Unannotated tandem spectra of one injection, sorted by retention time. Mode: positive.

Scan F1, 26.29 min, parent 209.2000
M/Z:
148.9966; 191.0723; 182.1877; 167.0331; 139.0878; 121.0690
INTENSITY:
100.00; 93.75; 56.25; 50.05; 40.72; 2.35

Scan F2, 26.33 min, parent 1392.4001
M/Z:
1375.0830; 1329.9943; 1375.8805; 1307.7362; 1146.9402; 1328.0465; 1293.5881; 1232.1066; 1333.3059; 1357.3143; 1332.5547; 1136.8048; 1325.8905; 1109.6592; 1337.0599; 1073.9126; 1308.5044; 1304.0801; 1221.1227; 1279.8136; 1264.8340; 1084.9612
INTENSITY:
100.00; 42.90; 40.15; 28.53; 27.61; 26.95; 26.12; 25.15; 24.56; 23.47; 23.32; 21.16; 20.29; 19.98; 18.65; 18.33; 16.65; 15.94; 15.38; 15.31; 14.75; 13.79

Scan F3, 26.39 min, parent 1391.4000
M/Z:
1373.4709; 1328.1162; 1325.9694; 1270.8093; 1330.1572; 1070.5581; 1374.2965; 1375.2336; 1340.0723; 1307.1350; 1294.1331; 1331.7352; 1296.2169; 1272.1459; 1338.0588; 312.2586; 1054.0800; 918.8933; 1370.1490; 1344.4917; 1372.1069; 1381.6520
INTENSITY:
100.00; 70.95; 64.78; 61.36; 56.75; 38.83; 36.38; 36.31; 36.25; 35.73; 27.31; 26.34; 19.13; 18.27; 17.95; 17.45; 17.03; 16.82; 16.13; 12.27; 10.30; 7.88

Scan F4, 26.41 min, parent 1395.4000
M/Z:
1376.7114; 1359.1421; 1015.9531; 1317.8959; 1327.9172; 1316.8107; 1338.8879; 867.2437; 1360.1084; 1377.5912; 1336.7478; 1326.1378; 1310.8673; 1371.0846; 943.8024; 1322.8884; 1333.3300; 1373.0698; 884.1617; 1280.3730; 1342.0239; 1382.6394
INTENSITY:
100.00; 65.34; 64.71; 57.91; 56.20; 55.76; 50.06; 40.23; 39.60; 39.15; 37.51; 34.09; 33.71; 31.74; 31.47; 27.02; 23.15; 20.70; 19.32; 16.04; 13.93; 13.58

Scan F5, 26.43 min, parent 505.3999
M/Z:
487.3785; 496.8759; 447.1120; 253.0716; 417.2100; 488.3361; 281.0109; 283.1279; 282.2124; 469.3689; 445.3511; 497.5292; 420.0700; 418.3797; 269.0638; 301.1359; 379.2815; 267.1189; 221.0216; 470.2549; 222.9967; 473.2088
INTENSITY:
100.00; 95.81; 74.68; 63.77; 59.74; 50.92; 46.92; 46.46; 36.38; 34.26; 31.58; 26.17; 18.93; 18.05; 17.85; 15.97; 14.90; 14.80; 14.59; 13.80; 13.21; 12.73

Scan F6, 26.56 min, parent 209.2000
M/Z:
148.9844; 191.0698; 167.0591; 182.2192; 139.0976; 100.1359; 163.1525; 151.0803; 152.1665; 173.0986
INTENSITY:
100.00; 97.61; 47.80; 47.56; 34.16; 10.72; 4.35; 4.14; 3.08; 2.18

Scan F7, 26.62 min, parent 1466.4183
M/Z:
1449.5898; 1408.1503; 1409.7919; 1070.8459; 1047.0105; 1298.4086; 1310.9374; 1451.3795; 1357.8558; 1307.5592; 1400.6388; 1398.8059; 1088.8409; 1440.0386
INTENSITY:
100.00; 69.22; 54.91; 47.59; 44.19; 34.22; 30.11; 26.08; 24.13; 20.54; 18.80; 18.30; 16.70; 14.24

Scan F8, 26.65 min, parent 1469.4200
M/Z:
1451.9839; 1383.7266; 1309.8854; 1433.9342; 1423.0526; 1451.1666; 1153.4393; 1338.1384; 1449.9315; 1409.0264; 1350.5426; 1349.7550; 1331.3761; 1164.8607; 1344.7048; 1403.4397
INTENSITY:
100.00; 98.99; 97.69; 82.03; 76.17; 69.86; 64.73; 56.42; 55.66; 48.68; 44.48; 40.65; 35.63; 34.59; 24.63; 21.08

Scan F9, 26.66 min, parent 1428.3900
M/Z:
355.1041; 429.0965; 431.0828; 430.0839; 504.1049; 356.1523; 503.1004; 357.0653; 341.0155; 505.0770; 432.1441; 326.9704; 506.1571; 324.9688; 358.1593; 1411.2069; 325.9861; 343.0645; 1394.1561; 433.1960; 1409.6953; 344.1324
INTENSITY:
100.00; 95.70; 68.36; 66.31; 54.93; 53.42; 47.09; 41.72; 41.33; 40.11; 32.76; 28.27; 21.77; 21.13; 21.03; 20.21; 15.77; 15.58; 13.72; 13.20; 11.04; 10.43

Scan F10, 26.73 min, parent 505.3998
M/Z:
487.4153; 497.1314; 253.0490; 447.1984; 445.4106; 488.3192; 420.0318; 269.0077; 421.1107; 477.4827; 266.7263; 387.3534; 469.3925; 251.1912; 417.0654; 428.3325; 343.0590; 193.1348; 444.6947; 467.3249; 281.0958; 282.2812
INTENSITY:
100.00; 90.52; 59.93; 53.40; 37.44; 33.83; 19.63; 19.47; 17.22; 16.22; 14.72; 14.11; 14.09; 13.51; 13.18; 12.16; 10.78; 10.45; 10.08; 9.66; 9.59; 9.28

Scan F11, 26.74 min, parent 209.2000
M/Z:
191.0705; 149.0161; 182.1702; 167.0316; 163.2039; 180.8894; 192.2011
INTENSITY:
100.00; 96.48; 68.95; 41.58; 3.38; 2.94; 2.02

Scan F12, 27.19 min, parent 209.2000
M/Z:
149.0245; 191.0550; 167.0367; 182.1797; 139.1425; 153.1714; 166.2006; 163.1271; 135.1387; 152.1477
INTENSITY:
100.00; 81.79; 61.87; 52.49; 29.08; 9.11; 4.27; 3.23; 2.60; 2.36

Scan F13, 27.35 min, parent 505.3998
M/Z:
487.5319; 253.0623; 497.0598; 447.3799; 488.4493; 445.4688; 283.1045; 446.4047; 267.1534; 428.3664; 461.2220; 421.1090; 309.1465; 281.0858; 351.2613; 469.2567; 417.1771; 271.1259; 269.1234; 470.5157; 277.0621; 443.4208
INTENSITY:
100.00; 97.52; 83.62; 67.62; 54.13; 51.99; 24.36; 22.80; 19.26; 18.73; 17.11; 17.08; 17.04; 15.87; 13.62; 11.63; 11.60; 10.80; 10.69; 10.23; 9.82; 9.62

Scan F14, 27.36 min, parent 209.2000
M/Z:
149.0392; 191.0562; 167.0823; 139.0932; 166.1461; 189.9720; 151.1898; 192.0516; 163.1985; 121.1118
INTENSITY:
100.00; 85.01; 49.95; 31.45; 5.18; 3.88; 3.24; 2.38; 2.19; 2.02

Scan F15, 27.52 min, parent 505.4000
M/Z:
253.1139; 496.8242; 487.4634; 488.3861; 445.4382; 469.2492; 447.2776; 446.5029; 417.3274; 269.0482; 281.1412; 393.0340; 284.0893; 319.2288; 482.9666; 463.2322; 282.1439; 295.2494; 424.2352; 437.1036; 497.5460; 402.0150
INTENSITY:
100.00; 96.94; 64.74; 55.13; 42.26; 27.37; 23.47; 22.18; 20.01; 19.52; 16.89; 15.80; 14.55; 14.47; 12.93; 11.95; 10.62; 10.45; 10.20; 10.18; 9.86; 9.85

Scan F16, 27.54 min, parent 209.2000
M/Z:
149.0167; 191.0535; 167.1592; 139.0977; 192.0785; 180.9232; 163.1956; 173.1089
INTENSITY:
100.00; 97.85; 58.79; 33.15; 4.35; 3.71; 2.71; 2.02

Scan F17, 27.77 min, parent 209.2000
M/Z:
149.0096; 191.0348; 167.0989; 182.1650; 139.1848; 209.2011; 100.1107; 153.1798; 166.1124; 152.0568
INTENSITY:
100.00; 88.82; 50.15; 43.14; 28.25; 14.12; 12.90; 9.06; 6.08; 4.02

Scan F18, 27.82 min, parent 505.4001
M/Z:
487.2539; 496.8023; 488.2251; 445.2619; 252.9080; 393.1773; 447.1937; 497.4629; 431.6515; 283.2430; 401.3001; 407.4101; 343.1449; 259.2128; 501.0960; 448.0968; 411.3385; 461.4019; 442.3571; 429.4966; 470.1433; 307.2843
INTENSITY:
100.00; 46.62; 28.48; 23.43; 20.88; 20.05; 16.85; 15.04; 14.59; 13.81; 13.69; 12.67; 11.20; 11.10; 10.87; 10.57; 10.18; 9.52; 9.37; 8.94; 8.91; 8.90

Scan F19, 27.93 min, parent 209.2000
M/Z:
191.0815; 149.0366; 167.0518; 182.1748; 139.1352; 153.1517; 151.1492
INTENSITY:
100.00; 97.66; 61.72; 47.41; 39.99; 6.98; 4.04

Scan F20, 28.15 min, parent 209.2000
M/Z:
148.9791; 191.0135; 166.9914; 182.1777; 139.0997; 152.1780
INTENSITY:
100.00; 92.68; 55.18; 45.85; 27.03; 2.78

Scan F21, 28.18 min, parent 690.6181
M/Z:
673.5159; 690.6249; 369.2799; 672.6730; 631.7053; 674.3951; 630.8025; 655.2861; 605.3136; 681.5361; 357.0335; 485.3932; 632.5344; 659.9937; 654.2823; 629.6135; 547.2823; 571.2518; 613.6571; 633.2266; 205.2108; 647.6012
INTENSITY:
100.00; 90.67; 35.30; 20.61; 7.20; 6.73; 6.13; 5.31; 5.07; 4.90; 4.83; 4.11; 3.98; 3.41; 3.28; 3.23; 3.02; 3.00; 2.91; 2.69; 2.62; 2.52

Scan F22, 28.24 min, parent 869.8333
M/Z:
582.5508; 584.5662; 95.0853; 109.1012; 253.2544; 97.1013; 251.2369; 135.1165
INTENSITY:
100.00; 37.82; 7.88; 4.01; 3.85; 3.72; 3.67; 2.35

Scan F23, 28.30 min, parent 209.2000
M/Z:
149.0106; 191.0141; 167.0314; 139.1228; 153.1910; 100.0816; 166.1716; 189.7964; 110.1359; 180.9921; 163.1949
INTENSITY:
100.00; 95.46; 45.63; 41.63; 12.41; 12.32; 6.13; 3.91; 3.70; 3.64; 2.64

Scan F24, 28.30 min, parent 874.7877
M/Z:
874.7902; 582.5514; 604.5332; 584.5674; 606.5497; 583.5550; 605.5375; 585.5705; 607.5523; 95.0855; 253.2533; 251.2374; 109.1013; 97.1011
INTENSITY:
100.00; 30.83; 24.90; 10.50; 6.74; 6.45; 5.44; 2.16; 1.56; 1.19; 1.04; 0.83; 0.80; 0.70

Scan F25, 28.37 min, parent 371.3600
M/Z:
244.2252; 258.2311; 260.2322; 245.2069; 288.2392; 204.1730; 259.1977; 274.3029; 234.2533; 216.1704; 162.1486; 135.1347; 243.2174; 161.1543; 261.2346; 136.1146; 289.2870; 230.2197; 190.1369; 203.1731; 150.1544; 205.1894
INTENSITY:
100.00; 71.05; 68.61; 60.39; 57.32; 53.48; 53.48; 47.47; 45.57; 44.58; 43.00; 41.80; 38.57; 37.94; 36.63; 35.89; 35.66; 35.41; 35.14; 34.85; 34.26; 34.03

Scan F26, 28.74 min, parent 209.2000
M/Z:
149.0221; 191.0726; 182.1855; 167.1569; 151.1993; 163.1591; 168.0642; 83.0368; 173.1244; 59.0820
INTENSITY:
100.00; 94.14; 67.97; 54.15; 4.82; 4.75; 3.21; 3.06; 3.05; 2.53

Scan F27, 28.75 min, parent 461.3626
M/Z:
289.0578; 303.0922; 141.0959; 155.1306; 99.0959; 85.1186; 307.1739; 321.1929; 148.9741; 443.2841; 401.0771; 113.1098; 403.1491; 167.0969; 444.2208; 343.1751; 301.2106
INTENSITY:
100.00; 82.23; 76.22; 66.02; 45.56; 45.29; 42.24; 23.23; 13.81; 7.98; 7.77; 7.28; 7.12; 2.99; 2.99; 2.37; 2.10

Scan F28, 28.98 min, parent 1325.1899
M/Z:
674.7814; 1295.0551; 1121.4128; 673.6754; 1306.0492; 1266.6454; 1306.9611; 992.6329; 1309.3000; 1149.0084; 1315.9519; 1274.5291; 1281.5465; 1100.9746; 1182.3827; 1200.3889; 1290.4731; 1045.2930; 870.5540; 1313.0559; 1148.3091; 708.6628
INTENSITY:
100.00; 87.14; 79.80; 75.36; 44.76; 41.27; 38.21; 37.32; 34.60; 33.27; 32.70; 31.98; 31.11; 28.21; 26.92; 25.58; 24.19; 22.98; 22.00; 21.27; 20.48; 20.08

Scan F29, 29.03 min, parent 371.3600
M/Z:
244.2395; 260.3000; 258.2373; 288.3051; 245.2276; 274.2655; 216.1825; 204.2218; 259.2309; 243.2344; 234.2265; 161.1698; 230.2043; 162.1772; 190.1886; 261.2852; 135.1128; 149.1535; 203.1979; 136.1777; 289.2505; 150.1491
INTENSITY:
100.00; 67.01; 66.82; 47.77; 46.28; 44.69; 44.15; 42.37; 41.45; 35.76; 34.41; 34.19; 34.08; 33.34; 31.66; 31.54; 29.69; 29.17; 28.91; 28.84; 28.18; 27.11

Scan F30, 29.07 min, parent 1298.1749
M/Z:
1278.9419; 673.6354; 1237.6455; 1282.1095; 1250.6067; 1239.9570; 1261.9321; 1281.0386; 1241.0670; 1186.2279; 1280.1614; 1141.7137; 1043.8334; 1249.1200; 607.5162; 976.0361
INTENSITY:
100.00; 51.08; 42.10; 33.89; 30.01; 26.74; 24.88; 20.13; 20.06; 18.93; 17.66; 15.59; 15.11; 14.40; 14.34; 13.90

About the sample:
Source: Homo sapiens
MS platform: LTQ Velos ETD
Clinical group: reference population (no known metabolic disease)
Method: lipidomics LC-MS/MS positive mode
Material: cerebrospinal fluid
Data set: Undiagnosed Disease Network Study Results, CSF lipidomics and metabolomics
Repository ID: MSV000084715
